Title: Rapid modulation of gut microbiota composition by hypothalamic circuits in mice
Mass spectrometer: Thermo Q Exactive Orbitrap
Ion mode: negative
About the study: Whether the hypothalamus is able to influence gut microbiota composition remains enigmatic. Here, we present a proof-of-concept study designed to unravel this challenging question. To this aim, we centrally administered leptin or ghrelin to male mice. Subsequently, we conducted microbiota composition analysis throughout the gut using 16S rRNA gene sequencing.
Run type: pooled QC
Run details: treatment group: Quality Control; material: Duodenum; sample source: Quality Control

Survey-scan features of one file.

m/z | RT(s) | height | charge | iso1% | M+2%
159.0321 | 365 | 3.9e4 | - | - | -
146.0372 | 365 | 3.8e4 | - | - | -
63.9926 | 365 | 3.5e4 | - | - | -
154.0269 | 365 | 3.5e4 | - | - | -
126.9062 | 365 | 3.3e4 | - | - | -
161.8769 | 365 | 3.0e4 | - | - | -
182.0468 | 365 | 2.8e4 | - | - | -
162.8952 | 365 | 2.7e4 | - | - | -
128.9609 | 365 | 2.6e4 | - | - | -
165.9070 | 365 | 2.3e4 | - | - | -
155.0474 | 365 | 2.2e4 | - | - | -
146.0293 | 368 | 2.7e5 | - | - | -
173.0576 | 368 | 2.6e5 | - | - | -
149.0466 | 368 | 2.1e5 | - | - | -
528.2628 | 368 | 2.0e5 | 1 | 26 | -
241.0415 | 368 | 1.8e5 | - | - | -
137.0368 | 368 | 6.7e4 | - | - | -
170.9436 | 368 | 6.0e4 | - | - | -
162.0320 | 368 | 3.9e4 | - | - | -
160.8981 | 368 | 3.3e4 | - | - | -
91.0215 | 368 | 3.1e4 | - | - | -
164.9951 | 368 | 3.0e4 | - | - | -
163.0622 | 368 | 3.0e4 | - | - | -
98.9077 | 368 | 2.9e4 | - | - | -
192.0675 | 368 | 2.9e4 | - | - | -
179.0574 | 368 | 2.0e4 | - | - | -
718.3611 | 371 | 2.7e5 | - | - | -
555.2739 | 371 | 2.6e5 | - | - | -
183.0009 | 371 | 1.3e5 | - | - | -
337.0392 | 371 | 6.1e4 | - | - | -
194.9894 | 371 | 2.7e4 | - | - | -
780.5275 | 371 | 2.6e4 | - | - | -
289.0678 | 371 | 2.3e4 | - | - | -
199.0385 | 375 | 4.8e5 | - | - | -
417.1195 | 375 | 3.5e5 | - | - | -
762.3888 | 375 | 2.6e5 | - | - | -
226.0575 | 375 | 2.4e5 | - | - | -
201.0355 | 375 | 1.4e5 | - | - | -
514.6016 | 378 | 4.2e4 | - | - | -
244.0941 | 378 | 3.4e4 | - | - | -
129.0318 | 378 | 3.1e4 | - | - | -
128.5745 | 381 | 2.8e5 | - | - | -
507.2731 | 381 | 1.2e5 | - | - | -
433.2361 | 381 | 2.0e4 | - | - | -
528.2987 | 384 | 2.1e5 | - | - | -
388.9695 | 384 | 3.6e4 | - | - | -
173.0831 | 384 | 2.2e4 | - | - | -
774.5474 | 387 | 5.4e5 | 1 | 50 | 18
483.2727 | 387 | 4.9e5 | - | - | -
161.0103 | 387 | 4.6e5 | - | - | -
216.0995 | 387 | 2.7e5 | - | - | -
71.0139 | 387 | 1.8e5 | - | - | -
140.9875 | 387 | 1.4e5 | - | - | -
778.5775 | 387 | 7.9e4 | - | - | -
116.9085 | 387 | 6.1e4 | - | - | -
168.9822 | 387 | 4.7e4 | - | - | -
122.0261 | 387 | 3.1e4 | - | - | -
229.9376 | 387 | 2.7e4 | - | - | -
403.3068 | 387 | 2.7e4 | - | - | -
722.5148 | 391 | 5.2e5 | 1 | 50 | -
750.5477 | 391 | 4.3e5 | 1 | 48 | -
508.2217 | 391 | 3.4e5 | 1 | 25 | -
179.0029 | 391 | 2.2e5 | - | - | -
748.5311 | 391 | 2.2e5 | - | - | -
182.9244 | 391 | 4.1e4 | - | - | -
144.0314 | 391 | 3.1e4 | - | - | -
313.0987 | 391 | 2.9e4 | - | - | -
194.0830 | 391 | 2.8e4 | - | - | -
68.9955 | 394 | 5.1e5 | - | - | -
790.5415 | 394 | 4.2e5 | - | - | -
764.5265 | 394 | 2.8e5 | - | - | -
857.5220 | 394 | 2.5e5 | 1 | 43 | -
90.9812 | 394 | 1.9e5 | - | - | -
91.0093 | 394 | 1.5e5 | - | - | -
91.0266 | 394 | 1.3e5 | - | - | -
738.5093 | 398 | 5.4e5 | - | - | -
762.5116 | 398 | 3.1e5 | - | - | -
80.9656 | 398 | 2.5e5 | - | - | -
139.0082 | 398 | 2.0e5 | - | - | -
163.9093 | 398 | 5.3e4 | - | - | -
740.5232 | 401 | 3.3e5 | 1 | 54 | -
304.2362 | 404 | 3.3e4 | - | - | -
714.5100 | 407 | 5.6e5 | 1 | 42 | 13
515.3195 | 407 | 3.1e5 | - | - | -
128.8252 | 407 | 1.7e5 | - | - | -
513.9742 | 407 | 1.2e5 | - | - | -
271.1274 | 407 | 9.8e4 | - | - | -
496.2713 | 407 | 7.0e4 | - | - | -
375.2751 | 407 | 4.0e4 | - | - | -
514.3171 | 411 | 4.4e5 | - | - | -
833.5191 | 411 | 1.6e5 | 1 | 51 | -
780.4311 | 411 | 3.2e4 | - | - | -
325.2386 | 411 | 3.1e4 | - | - | -
175.0256 | 414 | 5.0e5 | - | - | -
182.9863 | 414 | 4.9e5 | - | - | -
706.3137 | 414 | 4.6e5 | - | - | -
193.0362 | 414 | 3.1e4 | - | - | -
218.0496 | 417 | 3.3e5 | - | - | -
182.9825 | 417 | 3.2e5 | - | - | -
861.5529 | 417 | 1.6e5 | 1 | 58 | -
177.0414 | 417 | 1.0e5 | - | - | -
72.9932 | 417 | 8.5e4 | - | - | -
91.0145 | 417 | 8.2e4 | - | - | -
172.0271 | 417 | 5.4e4 | - | - | -
172.0989 | 417 | 2.6e4 | - | - | -
287.0079 | 421 | 5.7e5 | - | - | -
71.0139 | 421 | 3.9e5 | - | - | -
135.9721 | 421 | 3.2e5 | - | - | -
248.0800 | 421 | 1.5e5 | - | - | -
94.9814 | 421 | 1.4e5 | - | - | -
182.9783 | 421 | 1.2e5 | - | - | -
165.0315 | 421 | 8.8e4 | - | - | -
124.9563 | 421 | 6.0e4 | - | - | -
295.0309 | 421 | 5.9e4 | - | - | -
134.8959 | 421 | 5.8e4 | - | - | -
100.9345 | 421 | 5.5e4 | - | - | -
163.9094 | 421 | 4.8e4 | - | - | -
136.0164 | 421 | 4.3e4 | - | - | -
229.0878 | 421 | 3.5e4 | - | - | -
528.2629 | 424 | 5.6e5 | - | - | -
136.8644 | 424 | 4.0e5 | - | - | -
297.0463 | 424 | 3.8e5 | - | - | -
169.0516 | 424 | 3.5e5 | - | - | -
83.0256 | 424 | 2.3e5 | - | - | -
276.0360 | 424 | 2.1e5 | - | - | -
83.0142 | 424 | 1.9e5 | - | - | -
457.0266 | 424 | 1.8e5 | - | - | -
263.0405 | 424 | 1.7e5 | - | - | -
292.0310 | 424 | 1.4e5 | - | - | -
723.4798 | 424 | 1.2e5 | 2 | 92 | -
338.9724 | 424 | 1.1e5 | - | - | -
100.0049 | 424 | 1.1e5 | - | - | -
254.0333 | 424 | 1.1e5 | - | - | -
322.9569 | 424 | 9.9e4 | - | - | -
300.9524 | 424 | 5.7e4 | - | - | -
160.8980 | 424 | 4.2e4 | - | - | -
90.9898 | 424 | 4.1e4 | - | - | -
208.9864 | 427 | 5.9e5 | - | - | -
383.0468 | 427 | 5.0e5 | - | - | -
365.0363 | 427 | 4.5e5 | - | - | -
257.0778 | 427 | 2.5e5 | - | - | -
277.1555 | 427 | 2.3e5 | - | - | -
228.9824 | 427 | 2.2e5 | - | - | -
147.0310 | 427 | 2.1e5 | - | - | -
347.0258 | 427 | 2.1e5 | - | - | -
352.9242 | 427 | 1.8e5 | - | - | -
168.0149 | 427 | 1.6e5 | - | - | -
354.9213 | 427 | 1.5e5 | - | - | -
255.0125 | 427 | 1.4e5 | - | - | -
63.5051 | 427 | 1.2e5 | - | - | -
183.0052 | 427 | 1.0e5 | - | - | -
279.0354 | 427 | 9.1e4 | - | - | -
138.0209 | 427 | 9.0e4 | - | - | -
337.0413 | 427 | 8.8e4 | - | - | -
250.0028 | 427 | 8.6e4 | - | - | -
88.0046 | 427 | 7.6e4 | - | - | -
221.0308 | 427 | 6.2e4 | - | - | -
437.2673 | 427 | 6.0e4 | - | - | -
103.0410 | 427 | 5.9e4 | - | - | -
228.9016 | 427 | 4.5e4 | - | - | -
110.0009 | 427 | 3.3e4 | - | - | -
160.8431 | 430 | 4.8e5 | - | - | -
162.8402 | 430 | 3.9e5 | - | - | -
245.9842 | 430 | 3.8e5 | - | - | -
66.0097 | 430 | 2.8e5 | - | - | -
189.8588 | 430 | 2.8e5 | - | - | -
137.0368 | 430 | 8.7e4 | - | - | -
152.9874 | 430 | 8.4e4 | - | - | -
156.0061 | 430 | 6.4e4 | - | - | -
84.9436 | 430 | 6.0e4 | - | - | -
467.3015 | 430 | 5.9e4 | - | - | -
191.0156 | 430 | 4.5e4 | - | - | -
114.9911 | 430 | 4.1e4 | - | - | -
453.3049 | 430 | 3.7e4 | - | - | -
117.0571 | 430 | 3.5e4 | - | - | -
173.0476 | 430 | 3.5e4 | - | - | -
125.0257 | 430 | 2.6e4 | - | - | -
192.0674 | 430 | 2.6e4 | - | - | -
176.8183 | 434 | 5.3e5 | - | - | -
254.9510 | 434 | 3.8e5 | - | - | -
243.1715 | 434 | 3.2e5 | - | - | -
180.8139 | 434 | 3.1e5 | - | - | -
124.9255 | 434 | 2.8e5 | - | - | -
73.0296 | 434 | 2.3e5 | - | - | -
160.0449 | 434 | 1.4e5 | - | - | -
145.0518 | 434 | 1.3e5 | - | - | -
130.9311 | 434 | 1.3e5 | - | - | -
103.0048 | 434 | 1.0e5 | - | - | -
126.0210 | 434 | 8.7e4 | - | - | -
118.9054 | 434 | 7.6e4 | - | - | -
160.0626 | 434 | 5.2e4 | - | - | -
62.9854 | 434 | 3.6e4 | - | - | -
127.9405 | 434 | 3.6e4 | - | - | -
129.0318 | 434 | 3.5e4 | - | - | -
810.5301 | 437 | 5.3e5 | - | - | -
288.6192 | 437 | 4.4e5 | 2 | 37 | -
273.0281 | 437 | 3.4e5 | - | - | -
834.5296 | 437 | 3.3e5 | 1 | 58 | -
146.0293 | 437 | 3.2e5 | - | - | -
199.9974 | 437 | 3.0e5 | - | - | -
